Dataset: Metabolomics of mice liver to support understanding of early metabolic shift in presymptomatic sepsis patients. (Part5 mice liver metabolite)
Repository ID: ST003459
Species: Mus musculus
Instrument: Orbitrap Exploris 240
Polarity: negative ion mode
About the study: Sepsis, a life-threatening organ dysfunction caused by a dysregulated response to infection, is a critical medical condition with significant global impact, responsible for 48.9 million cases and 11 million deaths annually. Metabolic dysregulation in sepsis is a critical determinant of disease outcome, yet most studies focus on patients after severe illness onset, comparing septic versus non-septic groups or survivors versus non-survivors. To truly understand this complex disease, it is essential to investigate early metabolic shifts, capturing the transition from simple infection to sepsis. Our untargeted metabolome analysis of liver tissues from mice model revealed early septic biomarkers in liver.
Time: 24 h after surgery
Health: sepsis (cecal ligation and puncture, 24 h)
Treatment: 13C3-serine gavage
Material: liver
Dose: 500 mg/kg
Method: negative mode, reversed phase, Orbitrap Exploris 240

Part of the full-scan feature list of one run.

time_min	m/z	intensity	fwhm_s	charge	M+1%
7.08	510.258	6.7e4	5	-	-
7.08	497.335	5.2e4	3	-	-
7.08	405.214	4.8e4	4	-	-
7.09	668.219	1.4e5	3	-	-
7.09	348.193	8.5e4	3	-	-
7.09	493.267	8.3e4	4	-	-
7.09	255.087	7.2e4	3	-	-
7.09	754.404	7.1e4	4	-	-
7.09	447.261	7.0e4	5	1	29
7.09	461.244	4.3e4	3	-	-
7.10	672.231	3.1e5	3	1	34
7.10	655.241	2.4e5	3	1	33
7.10	230.986	1.3e5	3	-	-
7.10	825.419	9.5e4	3	2	73
7.10	294.982	5.2e4	3	-	-
7.10	257.103	4.4e4	2	-	-
7.11	102.949	3.3e5	17	-	-
7.11	261.134	3.1e5	3	1	11
7.11	227.093	2.8e5	3	-	-
7.11	471.266	2.0e5	3	1	16
7.11	585.258	7.4e4	3	-	-
7.12	488.252	1.0e5	5	1	25
7.12	408.195	7.0e4	5	-	-
7.12	751.396	6.1e4	3	2	79
7.12	84.991	4.1e4	102	-	-
7.13	303.138	8.1e4	2	-	-
7.13	541.285	7.3e4	3	-	-
7.13	200.129	4.4e4	3	-	-
7.14	443.288	1.9e5	3	-	-
7.14	213.015	5.0e4	5	-	-
7.14	253.145	4.1e4	3	-	-
7.15	253.919	9.7e4	17	-	-
7.15	159.916	8.8e4	80	-	-
7.15	234.924	5.2e4	20	-	-
7.15	584.291	4.0e4	3	-	-
7.16	486.207	1.4e5	3	-	-
7.16	498.330	9.7e4	3	-	-
7.16	358.198	4.4e4	3	-	-
7.18	376.224	2.2e5	3	-	-
7.18	552.214	1.8e5	3	-	-
7.18	485.223	1.6e5	3	-	-
7.18	415.238	1.4e5	3	1	22
7.18	666.207	1.4e5	3	-	-
7.18	588.191	1.0e5	3	-	-
7.18	615.210	1.0e5	3	-	-
7.18	490.218	8.4e4	3	-	-
7.18	598.220	7.6e4	3	-	-
7.18	424.243	6.8e4	3	-	-
7.18	455.173	6.2e4	3	-	-
7.18	456.180	5.5e4	3	-	-
7.18	492.230	5.2e4	3	-	-
7.18	169.925	5.0e4	19	-	-
7.18	626.339	4.1e4	3	-	-
7.18	219.951	4.1e4	20	-	-
7.18	219.066	3.9e4	3	-	-
7.19	371.230	8.4e4	3	-	-
7.19	407.205	8.4e4	6	-	-
7.19	195.103	8.3e4	3	-	-
7.19	434.226	7.5e4	3	-	-
7.19	398.191	7.3e4	3	-	-
7.19	582.276	7.2e4	3	-	-
7.19	151.113	6.8e4	3	-	-
7.20	527.269	5.2e4	3	-	-
7.21	529.228	4.8e4	3	-	-
7.22	375.166	4.0e4	4	-	-
7.23	406.198	2.3e5	3	-	-
7.23	300.939	1.2e5	2	-	-
7.23	520.191	7.0e4	3	-	-
7.23	230.986	4.4e4	6	-	-
7.24	211.098	3.0e5	4	1	11
7.24	185.082	1.5e5	5	-	-
7.24	183.005	1.1e5	3	-	-
7.24	167.108	7.5e4	5	-	-
7.24	294.982	4.8e4	3	-	-
7.24	360.239	3.9e4	3	-	-
7.25	249.032	9.8e4	3	-	-
7.25	557.331	4.4e4	3	-	-
7.25	593.307	4.2e4	2	-	-
7.26	390.240	2.2e5	4	1	23
7.26	611.414	8.7e4	3	-	-
7.26	504.233	5.8e4	3	-	-
7.26	243.124	5.0e4	11	-	-
7.27	299.934	1.4e5	3	-	-
7.27	102.934	5.4e4	4	-	-
7.27	301.932	4.6e4	3	-	-
7.29	339.956	2.6e5	3	-	-
7.29	241.039	2.2e5	3	-	-
7.29	125.097	1.5e5	3	-	-
7.29	332.020	1.0e5	3	-	-
7.29	209.079	9.1e4	3	-	-
7.29	224.027	9.0e4	3	-	-
7.29	329.927	8.6e4	3	-	-
7.29	287.023	6.5e4	3	-	-
7.29	299.096	6.3e4	4	-	-
7.29	225.025	6.0e4	3	-	-
7.29	328.026	5.8e4	3	-	-
7.29	276.994	5.7e4	3	-	-
7.29	270.020	4.9e4	3	-	-
7.29	429.251	4.6e4	6	-	-
7.29	355.010	3.9e4	3	-	-
